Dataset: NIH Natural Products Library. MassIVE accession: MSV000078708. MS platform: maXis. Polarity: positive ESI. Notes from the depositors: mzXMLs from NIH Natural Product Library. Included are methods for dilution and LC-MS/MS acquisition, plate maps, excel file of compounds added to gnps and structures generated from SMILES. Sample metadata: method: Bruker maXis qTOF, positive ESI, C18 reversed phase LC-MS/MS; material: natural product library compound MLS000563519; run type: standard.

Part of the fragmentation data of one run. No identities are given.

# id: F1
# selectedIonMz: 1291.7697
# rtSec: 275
Peak m/z	int
306.154	217
328.086	206
371.177	423
372.196	270
373.188	182
389.196	364
389.224	147
390.183	229
445.435	170
486.725	176
551.765	206
555.258	241
565.013	212
587.935	141
662.013	153
662.695	141
670.969	165
764.766	182
765.554	141
815.695	194
825.719	147
844.972	176
878.630	147
920.877	382
942.473	147
943.842	188
943.994	999
944.882	176
944.967	176
945.018	182
945.151	200
948.035	159
1044.891	176
1053.678	147
1078.528	159
1082.623	188

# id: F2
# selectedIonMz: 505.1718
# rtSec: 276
Peak m/z	int
97.041	832
107.084	832
134.078	888
135.006	703
141.081	758
156.101	610
158.094	999
159.091	703
169.017	666
180.169	703
183.060	906
186.904	573
195.106	647
199.166	666
235.160	795
239.216	758
246.136	777
271.149	851
273.178	703
279.265	647
311.889	685
332.877	573
334.076	592
334.204	592
336.138	740
362.072	573
367.794	685
419.997	555
426.010	592
430.272	610
470.282	851
476.088	573
476.227	666
490.513	999
502.393	832
505.167	610

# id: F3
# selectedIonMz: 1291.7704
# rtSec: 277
Peak m/z	int
107.967	292
175.036	360
186.107	224
245.078	204
336.905	415
365.112	340
371.191	313
373.169	211
377.197	224
398.021	211
443.505	462
455.166	204
485.287	245
568.861	170
671.990	333
704.898	238
723.722	204
736.316	204
740.091	197
743.039	353
766.711	217
774.805	265
801.265	326
861.015	306
892.073	211
942.675	265
943.280	184
943.983	999
944.081	190
944.966	340
946.014	217
994.785	190
1031.942	197
1042.525	251
1048.877	184
1080.045	333

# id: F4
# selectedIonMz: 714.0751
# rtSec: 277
Peak m/z	int
107.977	345
120.083	420
121.062	364
134.020	336
136.072	401
139.097	345
148.037	373
190.087	373
211.071	411
240.918	392
255.729	327
261.119	345
274.110	439
276.034	364
288.128	364
289.121	756
290.124	401
308.870	541
326.114	373
365.142	439
390.875	345
401.260	411
408.189	411
409.172	504
409.202	560
417.895	364
426.199	999
450.921	373
476.913	364
478.897	439
552.106	345
553.145	355
573.842	486
601.071	430
666.718	345
711.327	336

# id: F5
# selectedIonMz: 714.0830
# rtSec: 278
Peak m/z	int
121.066	301
121.117	252
136.076	999
138.089	306
158.938	204
162.090	210
190.088	258
229.090	231
261.122	843
262.150	419
268.987	193
273.112	322
288.141	220
289.120	494
306.144	215
348.102	188
375.194	258
387.224	226
408.191	494
409.173	188
409.191	210
410.184	193
426.195	634
438.119	236
444.348	263
483.206	183
500.775	183
524.919	295
529.369	226
545.750	183
564.082	290
579.247	226
613.840	258
641.799	210
642.112	242
711.312	210

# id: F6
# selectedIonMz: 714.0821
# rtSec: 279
Peak m/z	int
120.082	257
126.059	179
136.076	999
137.080	401
165.990	140
183.852	161
190.086	288
191.930	157
204.100	183
218.085	170
247.089	196
261.126	419
262.126	196
273.112	157
274.107	209
275.126	153
288.136	205
289.117	297
306.140	148
308.961	148
313.998	179
333.164	192
354.878	157
361.932	236
362.242	222
363.163	148
385.069	157
397.406	183
408.194	166
409.183	358
426.195	301
444.087	179
461.869	166
463.723	175
503.866	153
529.343	175

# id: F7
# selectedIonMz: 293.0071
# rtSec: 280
Peak m/z	int
96.003	444
125.062	521
129.042	324
134.969	444
146.098	529
156.024	273
158.121	341
161.057	376
162.070	572
179.070	999
199.079	393
266.057	307

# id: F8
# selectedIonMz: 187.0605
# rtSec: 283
Peak m/z	int
103.974	777
115.966	621
140.955	999
159.099	688
180.959	111

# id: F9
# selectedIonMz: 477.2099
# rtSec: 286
Peak m/z	int
139.017	116
140.115	110
156.947	128
188.138	99
211.065	96
245.134	148
246.961	93
247.058	154
247.080	49
250.177	999
251.185	253
252.186	93
258.007	35
265.117	139
265.986	116
304.055	64
308.034	96
321.919	61
323.803	58
325.934	75
327.099	52
339.148	81
388.163	96
475.263	105

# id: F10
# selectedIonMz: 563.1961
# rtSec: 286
Peak m/z	int
95.009	779
115.040	779
164.098	839
180.907	899
197.107	539
203.915	759
217.072	919
278.925	699
279.095	599
289.731	599
295.129	639
336.142	300
338.097	559
339.115	879
345.079	260
345.981	719
395.239	659
401.830	619
413.277	739
415.364	699
418.840	559
420.854	999
449.177	639
451.246	919
451.758	519
471.245	480
478.323	519
487.125	460
488.329	699
510.667	639
515.409	480
532.203	959
537.349	320
538.189	480
559.557	779
561.348	500

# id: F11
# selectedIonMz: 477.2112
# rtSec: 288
Peak m/z	int
110.070	93
167.868	59
215.109	72
221.209	51
231.912	85
232.932	70
248.173	70
249.149	42
250.177	999
251.181	131
252.193	57
256.121	78
271.093	66
273.090	76
283.237	80
291.098	97
295.099	63
304.107	70
343.174	66
345.079	63
353.190	61
354.107	55
356.395	51
357.169	66
359.264	108
366.143	83
373.038	93
389.122	80
416.147	64
416.281	61
439.073	40
475.333	87
475.402	72

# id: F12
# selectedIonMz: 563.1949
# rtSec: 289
Peak m/z	int
107.969	666
110.980	594
178.102	695
199.177	681
207.062	651
207.814	666
213.111	579
232.965	565
247.762	565
252.041	608
271.002	840
273.164	999
275.232	651
288.196	579
293.853	811
320.179	536
337.090	666
337.231	709
350.871	767
353.167	724
386.128	637
389.264	565
405.197	579
421.295	753
423.180	565
449.333	536
449.418	608
505.338	738
505.821	550
517.250	579
530.960	622
532.810	594
546.979	550
557.606	550
560.099	608
561.344	565

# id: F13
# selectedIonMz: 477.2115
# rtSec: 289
Peak m/z	int
127.099	169
130.034	116
136.077	135
156.930	100
156.952	78
158.813	135
161.949	197
199.099	138
222.125	122
248.107	100
249.089	81
249.897	91
250.177	999
251.178	200
252.177	213
254.147	28
254.223	31
266.132	141
281.855	103
303.119	91
303.212	85
309.171	97
314.856	97
321.109	113
351.143	144
354.879	166
367.882	100
418.204	50
431.177	125

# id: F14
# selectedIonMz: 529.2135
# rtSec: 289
Peak m/z	int
123.116	293
140.143	999
150.095	478
172.027	326
199.160	413
201.151	434
220.053	337
249.067	489
250.152	261
260.092	163
266.928	358
275.159	521
277.130	619
285.132	423
286.175	478
286.206	348
306.217	391
306.674	185
325.137	402
328.888	391
333.938	185
342.264	250
342.290	423
360.158	456
381.870	54
382.064	261
391.875	391
403.145	261
407.235	293
424.758	206
475.862	250
482.398	576
483.386	434

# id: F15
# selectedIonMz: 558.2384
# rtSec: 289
Peak m/z	int
101.098	894
117.094	841
119.125	806
167.097	999
192.071	228
213.019	561
250.177	771
266.142	473
274.311	175
278.348	596
283.123	596
292.901	736
311.257	508
331.981	736
353.141	736
371.905	771
377.170	140
395.489	929
412.093	579
430.008	245
444.075	614
448.115	648
451.699	245
498.329	579
526.092	193
533.927	333
537.257	456
555.272	648
555.310	193
556.281	894

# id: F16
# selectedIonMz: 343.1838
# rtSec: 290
Peak m/z	int
95.089	87
110.978	69
111.045	110
122.124	85
162.902	43
180.065	92
183.176	204
184.171	90
196.088	74
236.922	110
238.223	130
240.231	999
241.233	130
242.236	78
244.226	63
246.123	119
299.133	60
343.181	43

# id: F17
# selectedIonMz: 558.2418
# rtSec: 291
Peak m/z	int
159.009	792
186.983	811
212.865	584
250.172	659
251.943	698
276.180	792
295.099	773
323.199	320
327.021	961
328.924	792
348.991	999
365.900	509
380.106	829
385.093	754
406.950	811
407.155	584
424.848	584
424.976	132
434.087	584
438.928	320
452.165	528
473.014	94
498.325	735
505.275	848
546.539	94

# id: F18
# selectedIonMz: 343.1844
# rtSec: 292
Peak m/z	int
103.119	177
104.969	183
109.101	325
125.988	189
130.157	219
140.956	242
169.102	260
172.014	177
183.173	272
186.847	219
238.066	189
240.119	219
240.228	999
241.230	207
287.169	83
313.078	225
318.156	242
327.039	213

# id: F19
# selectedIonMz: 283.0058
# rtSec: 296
Peak m/z	int
108.021	67
123.007	27
129.035	53
136.016	49
137.024	125
138.031	54
141.070	20
153.070	26
154.076	20
165.071	23
166.025	31
210.067	91
211.075	33
212.080	25
223.076	27
225.055	212
226.057	37
238.062	166
239.070	999
240.074	184
252.041	20
267.065	254
268.073	749
269.075	118

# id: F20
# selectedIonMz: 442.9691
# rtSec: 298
Peak m/z	int
169.061	170
213.158	170
238.055	205
239.078	164
240.073	218
253.083	215
258.042	164
267.051	545
268.075	242
272.041	358
273.043	157
274.031	188
278.043	409
280.051	160
281.040	464
282.049	300
287.046	344
289.061	617
295.027	194
295.122	218
296.048	774
296.127	188
297.051	208
298.032	160
302.064	201
303.094	174
304.064	999
305.058	327
306.057	157
307.033	201
311.073	477
313.034	235
314.053	181
320.086	184
325.035	351
343.050	433

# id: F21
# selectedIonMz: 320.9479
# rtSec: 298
Peak m/z	int
126.923	175
136.081	175
157.027	197
158.036	215
166.034	264
172.029	255
209.058	179
237.055	255
238.029	242
238.060	519
239.072	345
243.039	197
251.053	188
253.091	251
258.041	175
260.034	278
266.046	184
267.045	511
272.048	224
272.081	251
273.047	206
278.009	175
278.049	255
279.098	193
281.045	399
282.052	381
286.872	282
287.043	502
288.033	255
289.039	255
289.064	229
295.027	246
296.051	999
313.041	408
314.015	188
314.042	211

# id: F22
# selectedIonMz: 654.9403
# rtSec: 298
Peak m/z	int
112.098	143
128.859	105
179.984	161
195.211	105
221.138	115
224.853	102
253.056	152
284.111	112
292.254	118
299.119	118
304.020	118
305.078	999
306.081	450
327.042	155
330.069	130
330.865	105
337.863	130
341.010	118
355.025	115
357.054	105
359.011	168
368.061	161
369.032	149
371.084	143
371.177	115
372.994	161
373.992	195
374.835	121
375.028	143
375.159	118
385.061	143
391.001	143
395.089	118
468.243	130
538.087	121
600.310	109

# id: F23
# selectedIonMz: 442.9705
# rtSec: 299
Peak m/z	int
200.088	380
205.185	549
206.076	440
232.926	390
237.052	420
238.060	470
239.068	809
240.078	440
251.072	390
253.018	430
253.080	390
267.049	430
268.071	400
273.044	430
273.103	460
275.043	899
277.017	410
281.054	410
282.049	460
283.098	509
287.037	490
289.061	500
290.048	979
295.029	400
295.059	999
296.051	929
304.060	769
305.065	569
307.947	559
311.066	400
312.086	490
325.045	470
328.043	390
343.059	649
353.867	549
402.042	480

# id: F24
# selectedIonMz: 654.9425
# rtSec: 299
Peak m/z	int
121.904	131
211.059	96
220.934	102
265.052	81
283.103	116
291.961	99
296.057	128
303.819	125
304.360	128
304.815	78
305.076	999
306.088	134
307.082	105
323.048	61
323.085	139
323.111	125
338.039	122
346.215	102
347.048	96
351.993	134
355.201	131
357.053	102
361.973	78
369.173	87
373.134	84
375.020	119
376.015	134
387.663	128
388.070	75
393.749	70
402.046	116
504.962	81
590.699	84
593.042	99
596.138	78
599.111	70

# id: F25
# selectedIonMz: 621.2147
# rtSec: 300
Peak m/z	int
133.169	673
149.009	632
242.939	550
303.142	897
305.098	795
312.050	571
312.075	938
335.095	652
337.100	632
337.194	673
355.208	693
369.008	836
372.242	999
373.180	795
405.000	897
412.840	469
417.894	469
424.950	652
429.286	734
433.163	611
457.414	530
496.925	591
510.540	489
520.051	713
525.835	958
532.745	571
549.835	550
551.101	448
554.212	550
555.154	917
560.113	897
574.156	489
589.031	510
619.396	550

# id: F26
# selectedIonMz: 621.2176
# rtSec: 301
Peak m/z	int
201.126	436
228.085	551
272.186	299
305.083	999
315.098	448
321.127	448
337.109	471
368.921	402
376.201	322
382.725	413
385.057	483
403.460	448
428.363	436
433.822	528
447.323	276
448.144	413
470.338	333
472.560	413
473.174	322
487.784	540
510.177	299
511.198	367
512.017	402
525.188	299
531.905	287
557.525	632
558.240	379
563.250	264
563.415	574
564.767	390
603.719	322
615.562	471
615.656	264
618.098	563

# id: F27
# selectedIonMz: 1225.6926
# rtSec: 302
Peak m/z	int
132.992	130
206.030	77
226.950	107
236.934	110
280.193	82
305.079	999
306.081	286
308.059	64
308.087	64
308.919	66
380.933	84
518.826	72
580.335	74
614.723	64
666.800	128
673.162	115
737.700	102
740.936	138
760.930	59
787.605	79
827.459	130
834.401	69
840.333	79
852.951	61
900.158	61
944.576	77
944.980	107
980.892	87
1010.117	112
1021.210	72
1064.736	66
1087.436	77
1097.039	69
1135.553	89
1139.030	100
1144.544	66

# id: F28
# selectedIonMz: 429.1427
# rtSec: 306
Peak m/z	int
130.996	610
149.019	537
165.053	537
169.851	93
207.762	999
273.162	555
284.142	777
287.142	518
301.195	703
313.138	758
313.903	685
338.160	574
341.160	629
354.114	648
381.349	555
383.174	888
387.252	629
388.247	148
388.294	574
407.143	703
425.238	425

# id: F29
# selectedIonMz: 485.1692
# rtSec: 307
Peak m/z	int
99.045	244
109.103	229
119.086	202
121.104	239
122.102	260
123.114	244
133.102	229
135.119	239
136.124	271
145.103	260
149.128	234
151.010	335
157.097	239
163.108	250
177.168	255
179.966	276
189.095	218
198.061	282
199.149	260
223.018	244
227.145	244
261.161	298
285.185	250
331.981	298
390.462	207
409.285	213
410.289	229
425.887	229
439.219	218
439.324	999
440.320	234
454.266	244
457.343	643
467.227	229
472.785	266
473.274	234

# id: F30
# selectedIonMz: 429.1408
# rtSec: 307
Peak m/z	int
132.997	999
152.946	508
158.963	543
182.909	561
215.112	859
250.092	964
304.895	508
317.357	473
318.738	911
321.212	631
350.162	894
363.122	666
387.255	613

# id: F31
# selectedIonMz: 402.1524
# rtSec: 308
Peak m/z	int
105.071	430
116.073	234
135.179	32
147.139	316
160.001	101
172.131	221
174.078	734
188.130	190
223.786	247
225.824	253
230.139	405
248.126	259
261.072	253
261.951	183
286.198	999
286.886	76
287.204	190
287.250	101
288.692	126
320.866	196
335.016	297
338.309	190
359.218	196

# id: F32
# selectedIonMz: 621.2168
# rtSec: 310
Peak m/z	int
134.997	432
140.069	423
155.068	307
171.023	423
198.762	125
258.877	346
280.974	480
300.912	288
303.309	48
303.923	298
339.039	336
376.819	279
384.999	173
399.842	355
421.941	346
430.339	317
438.194	144
441.989	327
443.296	317
455.816	451
466.324	183
493.264	106
521.005	403
531.800	365
542.195	48
543.085	269
545.393	327
549.850	259
550.237	279
565.122	327
580.283	106
581.083	240
581.131	48
600.316	298
619.408	999

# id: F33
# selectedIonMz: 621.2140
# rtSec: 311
Peak m/z	int
151.998	185
161.101	317
195.084	263
218.200	126
281.077	162
314.940	269
335.176	203
342.846	173
365.105	281
371.905	167
372.950	239
373.050	233
374.034	138
376.857	191
387.009	269
391.167	144
414.059	197
437.948	126
455.914	251
466.720	233
467.895	191
474.808	162
475.363	197
483.128	263
491.153	162
509.180	155
511.153	155
557.141	173
563.080	191
595.673	173
599.131	191
601.496	126
603.152	162
616.447	245
619.311	215
619.397	999

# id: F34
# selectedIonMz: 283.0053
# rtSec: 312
Peak m/z	int
99.945	212
105.032	193
108.025	415
111.001	198
123.006	151
136.016	207
137.023	189
138.035	316
153.067	429
155.041	155
156.009	236
157.002	184
158.031	203
166.034	174
170.087	146
173.133	155
181.043	207
184.052	184
186.067	221
197.062	179
210.066	179
211.065	160
212.084	217
221.058	132
223.025	174
225.055	368
226.055	155
237.051	174
238.060	278
239.031	127
239.065	358
240.077	165
267.068	137
267.990	174
268.074	999
269.076	212

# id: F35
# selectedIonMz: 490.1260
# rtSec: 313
Peak m/z	int
105.034	999
106.923	140
107.077	210
115.055	293
121.058	245
139.072	286
145.100	314
152.961	98
158.969	293
161.094	328
191.959	35
197.051	335
220.931	293
238.121	992
239.128	251
247.127	265
265.172	238
286.984	259
287.868	349
291.975	307
345.198	168
356.252	126
357.057	168
383.053	349
419.165	230
448.992	35
487.266	217
488.295	168

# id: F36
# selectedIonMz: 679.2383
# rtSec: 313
Peak m/z	int
117.021	214
158.974	946
208.101	821
218.953	857
219.829	678
221.118	517
223.149	571
276.958	642
291.149	713
293.037	749
301.243	571
308.370	268
323.260	696
351.177	571
355.235	500
359.241	963
374.115	874
399.855	999
406.151	785
407.830	535
429.072	749
437.207	660
458.944	696
476.232	250
481.873	339
487.112	375
487.323	910
543.136	428
559.276	446
568.748	678
577.094	731
589.118	286
591.139	928
611.454	749
641.104	339
670.764	428

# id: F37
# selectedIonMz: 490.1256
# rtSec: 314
Peak m/z	int
105.032	999
105.066	271
117.064	211
121.997	150
134.097	193
159.084	193
171.044	253
171.117	289
181.212	150
216.165	277
224.114	211
238.123	397
239.129	247
240.131	180
242.951	156
262.115	211
313.184	223
324.191	295
366.147	180
395.200	259
401.101	325
408.188	30
428.866	162

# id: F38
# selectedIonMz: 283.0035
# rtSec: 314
Peak m/z	int
103.055	480
108.019	313
109.024	411
115.960	411
119.012	343
136.009	372
136.051	353
137.028	568
138.034	411
139.029	480
147.077	264
151.082	431
154.074	431
165.069	264
181.063	450
190.958	333
198.039	313
199.043	529
208.943	245
210.078	450
211.074	411
211.094	147
225.049	333
226.061	392
238.059	519
239.068	999
240.071	480
250.083	362
250.124	353
258.864	78
266.802	284
267.059	372
268.070	705
270.053	509
270.102	245

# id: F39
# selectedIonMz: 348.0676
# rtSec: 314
Peak m/z	int
144.044	250
145.050	142
145.097	139
146.082	118
165.074	160
172.079	125
172.939	132
173.048	267
177.075	104
183.171	139
185.102	163
187.062	132
188.066	170
190.016	66
190.049	97
191.052	319
191.090	146
192.059	177
202.095	139
204.061	139
205.072	999
205.180	52
206.044	139
206.081	472
207.080	132
216.059	118
218.092	177
218.174	111
236.108	114
273.057	90
290.141	461
291.139	160

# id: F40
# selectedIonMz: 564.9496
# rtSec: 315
Peak m/z	int
153.052	775
153.134	207
177.165	86
217.082	276
227.977	827
232.091	551
256.889	586
257.113	500
258.964	534
286.994	672
300.936	637
318.131	603
322.021	86
344.026	775
345.194	965
362.830	465
376.815	913
385.140	534
404.957	448
422.960	551
436.958	482
436.989	637
437.195	517
437.978	896
438.007	999
469.975	655
482.162	637
519.167	827
561.353	827
562.368	534
563.372	586
